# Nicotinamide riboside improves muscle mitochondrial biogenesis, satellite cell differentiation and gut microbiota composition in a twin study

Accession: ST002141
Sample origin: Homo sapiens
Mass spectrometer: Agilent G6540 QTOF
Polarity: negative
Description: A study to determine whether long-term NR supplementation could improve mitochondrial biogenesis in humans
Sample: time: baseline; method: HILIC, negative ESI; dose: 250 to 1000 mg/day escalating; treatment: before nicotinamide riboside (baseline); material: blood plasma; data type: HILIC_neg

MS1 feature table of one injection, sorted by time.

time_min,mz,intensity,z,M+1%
5.34,499.001,8.7e2,-,-
5.34,488.995,8.5e2,-,-
5.35,286.996,1.0e3,-,-
5.35,453.001,1.0e3,-,-
5.35,540.995,1.0e3,-,-
5.35,597.001,9.6e2,-,-
5.35,423.000,9.6e2,-,-
5.35,763.009,9.3e2,-,-
5.35,573.000,9.1e2,-,-
5.35,506.995,8.8e2,-,-
5.35,654.998,8.2e2,-,-
5.36,130.993,1.2e3,-,-
5.36,280.984,1.2e3,-,-
5.36,516.997,1.0e3,-,-
5.36,490.995,9.2e2,-,-
5.36,131.035,9.1e2,-,-
5.36,544.990,8.6e2,-,-
5.36,583.002,8.4e2,-,-
5.36,594.991,8.4e2,-,-
5.36,747.000,8.3e2,-,-
5.37,218.989,1.3e3,-,-
5.37,380.983,9.3e2,-,-
5.37,352.991,9.1e2,-,-
5.37,346.995,8.8e2,-,-
5.37,343.045,8.6e2,-,-
5.37,384.990,8.6e2,-,-
5.38,373.002,1.2e3,-,-
5.38,307.001,1.1e3,-,-
5.38,610.994,9.1e2,-,-
5.38,438.992,8.9e2,-,-
5.38,224.997,8.6e2,-,-
5.38,518.996,8.4e2,-,-
5.39,338.995,9.9e2,-,-
5.39,535.000,9.7e2,-,-
5.39,665.006,8.9e2,-,-
5.39,531.001,8.9e2,-,-
5.39,242.989,8.7e2,-,-
5.40,500.992,1.1e3,-,-
5.40,322.996,9.7e2,-,-
5.40,320.999,9.6e2,-,-
5.40,615.003,8.9e2,-,-
5.40,528.998,8.8e2,-,-
5.40,464.998,8.6e2,-,-
5.40,669.000,8.3e2,-,-
5.41,468.996,1.0e3,-,-
5.41,384.996,9.8e2,-,-
5.41,438.999,9.3e2,-,-
5.41,496.996,8.8e2,-,-
5.42,400.995,1.3e3,-,-
5.42,584.998,1.1e3,-,-
5.42,682.999,9.6e2,-,-
5.42,307.085,8.5e2,-,-
5.42,426.994,8.4e2,-,-
5.42,853.005,8.3e2,-,-
5.43,374.990,1.2e3,-,-
5.43,394.983,1.2e3,-,-
5.43,149.045,1.0e3,-,-
5.43,330.992,9.7e2,-,-
5.43,380.996,8.8e2,-,-
5.44,356.993,1.2e3,-,-
5.44,61.988,1.1e3,-,-
5.44,306.997,9.1e2,-,-
5.44,571.001,8.3e2,-,-
5.45,180.989,1.3e3,-,-
5.45,458.990,9.5e2,-,-
5.46,418.994,8.5e2,-,-
5.46,462.988,8.3e2,-,-
5.47,501.000,9.2e2,-,-
5.47,378.996,9.1e2,-,-
5.47,403.002,8.3e2,-,-
5.48,691.001,8.2e2,-,-
5.49,438.992,1.2e3,-,-
5.49,471.006,8.1e2,-,-
5.50,388.998,1.0e3,-,-
5.50,619.005,9.7e2,-,-
5.51,543.011,1.3e3,-,-
5.51,564.996,1.3e3,-,-
5.51,259.983,1.2e3,-,-
5.51,350.992,1.0e3,-,-
5.51,306.999,9.0e2,-,-
5.51,433.000,8.7e2,-,-
5.51,418.004,8.4e2,-,-
5.52,565.003,1.1e3,-,-
5.52,566.996,8.2e2,-,-
5.53,502.997,9.7e2,-,-
5.53,549.000,8.1e2,-,-
5.55,695.002,8.1e2,-,-
5.56,417.003,1.0e3,-,-
5.56,448.995,9.0e2,-,-
5.57,318.986,1.1e3,-,-
5.57,344.981,9.5e2,-,-
5.57,394.981,8.3e2,-,-
5.58,354.985,1.2e3,-,-
5.60,426.988,8.8e2,-,-
5.63,384.936,1.2e3,-,-
5.63,552.994,8.5e2,-,-
5.64,392.987,8.5e2,-,-
5.65,406.993,9.2e2,-,-
5.66,600.997,9.6e2,-,-
5.66,562.995,8.2e2,-,-
5.70,438.991,9.5e2,-,-
5.70,590.995,8.4e2,-,-
5.71,498.989,9.9e2,-,-
5.71,737.002,9.7e2,-,-
5.71,466.995,9.3e2,-,-
5.71,486.997,9.0e2,-,-
5.71,729.005,8.9e2,-,-
5.71,554.999,8.6e2,-,-
5.72,307.000,9.6e2,-,-
5.72,727.005,8.9e2,-,-
5.73,198.050,1.1e3,-,-
5.73,434.996,1.1e3,-,-
5.73,315.041,9.7e2,-,-
5.73,515.000,8.9e2,-,-
5.73,422.998,8.4e2,-,-
5.73,703.006,8.2e2,-,-
5.74,402.996,9.3e2,-,-
5.74,654.996,8.9e2,-,-
5.74,845.002,8.7e2,-,-
5.74,259.000,8.3e2,-,-
5.74,613.002,8.1e2,-,-
5.75,491.000,9.0e2,-,-
5.75,482.991,8.9e2,-,-
5.75,296.998,8.3e2,-,-
5.77,456.994,9.4e2,-,-
5.77,706.997,9.3e2,-,-
5.77,709.004,8.1e2,-,-
5.78,416.999,1.0e3,-,-
5.78,406.997,9.9e2,-,-
5.78,454.997,8.9e2,-,-
5.78,540.989,8.1e2,-,-
5.79,268.987,1.2e3,-,-
5.79,408.993,1.1e3,-,-
5.79,314.990,1.1e3,-,-
5.79,424.990,1.0e3,-,-
5.79,344.984,1.0e3,-,-
5.79,332.998,9.9e2,-,-
5.79,418.991,9.7e2,-,-
5.79,516.996,9.5e2,-,-
5.79,579.002,9.1e2,-,-
5.79,679.006,8.9e2,-,-
5.79,621.009,8.5e2,-,-
5.79,548.992,8.5e2,-,-
5.79,795.002,8.2e2,-,-
5.79,414.997,8.2e2,-,-
5.79,528.999,8.1e2,-,-
5.80,324.994,1.3e3,-,-
5.80,522.998,1.1e3,-,-
5.80,338.995,1.0e3,-,-
5.80,340.997,9.8e2,-,-
5.80,659.004,9.7e2,-,-
5.80,527.002,9.3e2,-,-
5.80,651.004,9.3e2,-,-
5.80,508.992,9.3e2,-,-
5.80,492.995,8.8e2,-,-
5.80,818.998,8.8e2,-,-
5.80,582.999,8.6e2,-,-
5.80,430.998,8.6e2,-,-
5.80,262.993,8.3e2,-,-
5.80,544.992,8.2e2,-,-
5.80,274.997,8.2e2,-,-
5.81,318.993,1.1e3,-,-
5.81,180.989,1.0e3,-,-
5.81,466.998,9.6e2,-,-
5.81,610.992,8.9e2,-,-
5.81,470.998,8.5e2,-,-
5.81,378.993,8.5e2,-,-
5.81,663.007,8.1e2,-,-
5.81,537.002,8.1e2,-,-
5.82,438.997,9.4e2,-,-
5.82,280.991,9.4e2,-,-
5.82,596.998,9.3e2,-,-
5.82,542.998,8.3e2,-,-
5.83,318.986,8.4e2,-,-
5.84,342.986,9.6e2,-,-
5.84,368.994,9.6e2,-,-
5.84,513.001,8.9e2,-,-
5.85,594.993,1.1e3,-,-
5.85,571.001,9.1e2,-,-
5.86,400.993,1.0e3,-,-
5.86,590.989,9.5e2,-,-
5.86,637.008,8.4e2,-,-
5.86,782.996,8.1e2,-,-
5.87,482.995,1.1e3,-,-
5.87,855.006,8.8e2,-,-
5.88,408.994,1.0e3,-,-
5.88,404.993,9.9e2,-,-
5.88,373.001,8.6e2,-,-
5.89,341.004,9.9e2,-,-
5.90,500.996,8.7e2,-,-
5.92,420.999,9.7e2,-,-
5.92,534.999,9.5e2,-,-
5.92,673.000,8.4e2,-,-
5.93,382.994,9.6e2,-,-
5.93,386.990,9.5e2,-,-
5.93,370.997,9.3e2,-,-
5.93,619.003,8.9e2,-,-
5.93,436.995,8.2e2,-,-
5.94,655.006,9.7e2,-,-
5.94,580.999,9.0e2,-,-
5.94,422.998,9.0e2,-,-
5.94,135.029,8.6e2,-,-
5.94,566.996,8.5e2,-,-
5.94,692.993,8.3e2,-,-
5.95,521.000,9.6e2,-,-
5.95,250.995,8.9e2,-,-
5.95,669.004,8.1e2,-,-
5.96,470.995,1.1e3,-,-
5.96,733.009,8.5e2,-,-
5.96,350.997,8.2e2,-,-
5.96,597.002,8.1e2,-,-
5.97,452.997,1.1e3,-,-
5.97,588.998,8.7e2,-,-
5.97,507.002,8.3e2,-,-
5.97,570.997,8.2e2,-,-
5.97,554.998,8.2e2,-,-
5.97,424.992,8.1e2,-,-
5.97,312.990,8.1e2,-,-
5.98,230.988,8.5e2,-,-
5.99,747.003,8.4e2,-,-
5.99,602.996,8.2e2,-,-
6.00,296.999,8.2e2,-,-
6.00,434.993,8.1e2,-,-
6.01,390.999,1.2e3,-,-
6.01,460.993,9.1e2,-,-
6.01,288.993,8.7e2,-,-
6.01,274.992,8.6e2,-,-
6.01,528.991,8.3e2,-,-
6.01,346.999,8.3e2,-,-
6.02,516.994,9.8e2,-,-
6.02,563.003,8.4e2,-,-
6.03,374.993,1.2e3,-,-
6.03,318.987,1.0e3,-,-
6.03,781.002,9.3e2,-,-
6.04,440.996,1.0e3,-,-
6.04,620.994,9.7e2,-,-
6.04,336.992,9.1e2,-,-
6.04,612.996,8.7e2,-,-
6.04,354.990,8.3e2,-,-
6.05,368.993,1.1e3,-,-
6.05,540.996,1.0e3,-,-
6.05,546.996,8.9e2,-,-
6.05,360.992,8.7e2,-,-
6.05,502.998,8.7e2,-,-
6.05,392.993,8.2e2,-,-
6.05,317.001,8.2e2,-,-
6.06,324.992,1.1e3,-,-
6.06,394.991,1.1e3,-,-
6.06,505.001,9.8e2,-,-
6.06,484.997,9.4e2,-,-
6.06,430.999,8.9e2,-,-
6.06,529.006,8.2e2,-,-
6.07,573.001,9.4e2,-,-
6.07,587.004,9.1e2,-,-
6.07,827.002,8.3e2,-,-
6.08,390.993,8.5e2,-,-
6.09,499.004,1.1e3,-,-
6.09,402.996,9.6e2,-,-
6.09,254.989,9.5e2,-,-
6.10,655.003,9.8e2,-,-
6.10,490.995,9.1e2,-,-
6.10,483.003,9.0e2,-,-
6.10,468.995,8.3e2,-,-
6.11,418.995,1.0e3,-,-
6.11,118.993,8.3e2,-,-
6.12,508.996,9.7e2,-,-
6.13,226.992,9.3e2,-,-
6.13,401.000,8.3e2,-,-
6.14,404.993,9.6e2,-,-
6.14,426.988,8.9e2,-,-
6.14,607.000,8.3e2,-,-
6.15,406.997,8.2e2,-,-
6.16,470.998,9.6e2,-,-
6.16,647.001,8.1e2,-,-
6.17,350.991,1.2e3,-,-
6.17,480.997,8.8e2,-,-
6.17,757.003,8.2e2,-,-
6.18,776.994,8.3e2,-,-
6.18,502.993,8.3e2,-,-
6.18,430.993,8.2e2,-,-
6.18,494.987,8.2e2,-,-
6.19,318.985,1.0e3,-,-
6.19,550.997,9.6e2,-,-
6.19,392.999,9.0e2,-,-
6.19,434.994,8.4e2,-,-
6.19,654.995,8.4e2,-,-
6.20,458.992,1.0e3,-,-
6.20,472.996,9.8e2,-,-
6.20,543.001,9.1e2,-,-
6.21,366.997,9.6e2,-,-
6.21,739.000,8.9e2,-,-
6.21,482.996,8.5e2,-,-
6.21,474.997,8.4e2,-,-
6.21,599.005,8.1e2,-,-
6.21,520.996,8.1e2,-,-
6.22,412.989,9.1e2,-,-
6.22,616.998,8.2e2,-,-
6.22,663.003,8.1e2,-,-
6.24,415.001,9.0e2,-,-
6.24,336.990,8.2e2,-,-
6.25,633.002,1.0e3,-,-
6.25,711.016,1.0e3,-,-
6.25,296.997,9.6e2,-,-
6.25,503.000,9.3e2,-,-
6.25,232.933,9.0e2,-,-
6.25,611.001,9.0e2,-,-
6.25,484.999,8.7e2,-,-
6.25,549.002,8.7e2,-,-
6.25,254.988,8.4e2,-,-
6.25,571.001,8.2e2,-,-
6.26,130.993,9.9e2,-,-
6.26,516.996,9.7e2,-,-
6.26,637.001,8.8e2,-,-
6.26,602.993,8.8e2,-,-
6.26,284.998,8.6e2,-,-
6.26,486.997,8.6e2,-,-
6.26,247.001,8.5e2,-,-
6.26,380.996,8.5e2,-,-
6.26,462.996,8.2e2,-,-
6.27,324.995,1.2e3,-,-
6.27,416.998,9.9e2,-,-
6.27,569.003,9.7e2,-,-
6.27,376.994,9.6e2,-,-
6.27,315.042,9.5e2,-,-
6.27,406.991,9.2e2,-,-
6.27,285.992,9.2e2,-,-
6.27,368.997,9.0e2,-,-
6.27,400.992,8.8e2,-,-
6.27,480.990,8.7e2,-,-
6.27,705.000,8.6e2,-,-
6.27,373.004,8.5e2,-,-
6.27,259.002,8.5e2,-,-
6.27,719.004,8.4e2,-,-
6.28,294.989,1.3e3,-,-
6.28,226.996,1.2e3,-,-
6.28,346.996,1.1e3,-,-
6.28,562.996,9.8e2,-,-
6.28,537.003,9.7e2,-,-
6.28,499.004,9.6e2,-,-
6.28,584.998,9.5e2,-,-
6.28,338.995,9.4e2,-,-
6.28,456.995,9.3e2,-,-
6.28,564.999,9.0e2,-,-
6.28,370.995,9.0e2,-,-
6.28,348.996,8.8e2,-,-
6.28,492.999,8.5e2,-,-
6.28,534.992,8.4e2,-,-
6.28,631.004,8.3e2,-,-
6.28,755.010,8.1e2,-,-
6.29,294.984,1.1e3,-,-
6.29,489.003,9.7e2,-,-
6.29,518.992,9.3e2,-,-
6.29,423.002,9.2e2,-,-
6.29,767.004,9.1e2,-,-
6.29,604.996,8.8e2,-,-
6.29,318.992,8.8e2,-,-
6.29,392.994,8.6e2,-,-
6.29,617.000,8.6e2,-,-
6.29,709.011,8.1e2,-,-
6.30,356.995,1.2e3,-,-
6.30,384.998,1.1e3,-,-
6.30,396.993,1.0e3,-,-
6.30,280.984,9.6e2,-,-
6.30,490.993,8.7e2,-,-
6.30,334.992,8.6e2,-,-
6.30,513.001,8.6e2,-,-
6.31,324.989,1.2e3,-,-
6.31,433.002,9.6e2,-,-
6.31,535.001,9.3e2,-,-
6.31,368.987,9.1e2,-,-
6.31,404.996,8.7e2,-,-
6.31,399.001,8.6e2,-,-
6.32,556.988,1.0e3,-,-
6.32,448.995,9.3e2,-,-
6.32,394.990,8.9e2,-,-
6.32,643.008,8.7e2,-,-
6.32,382.998,8.5e2,-,-
6.32,506.989,8.2e2,-,-
6.33,402.992,1.0e3,-,-
6.33,555.003,9.4e2,-,-
6.33,307.001,9.1e2,-,-
6.35,426.993,9.1e2,-,-
6.36,600.997,8.9e2,-,-
6.36,424.990,8.6e2,-,-
6.36,418.999,8.6e2,-,-
6.37,131.046,9.5e2,-,-
6.37,484.994,8.2e2,-,-
6.38,458.992,1.0e3,-,-
6.38,606.997,9.0e2,-,-
6.39,687.002,8.9e2,-,-
6.39,372.997,8.7e2,-,-
6.39,499.002,8.6e2,-,-
6.39,1057.004,8.4e2,-,-
6.40,711.989,1.2e3,-,-
6.40,300.004,8.8e2,-,-
6.40,710.997,8.8e2,-,-
6.40,270.987,8.5e2,-,-
6.41,388.992,1.1e3,-,-
6.41,242.990,8.1e2,-,-
6.42,1405.011,1.2e3,-,-
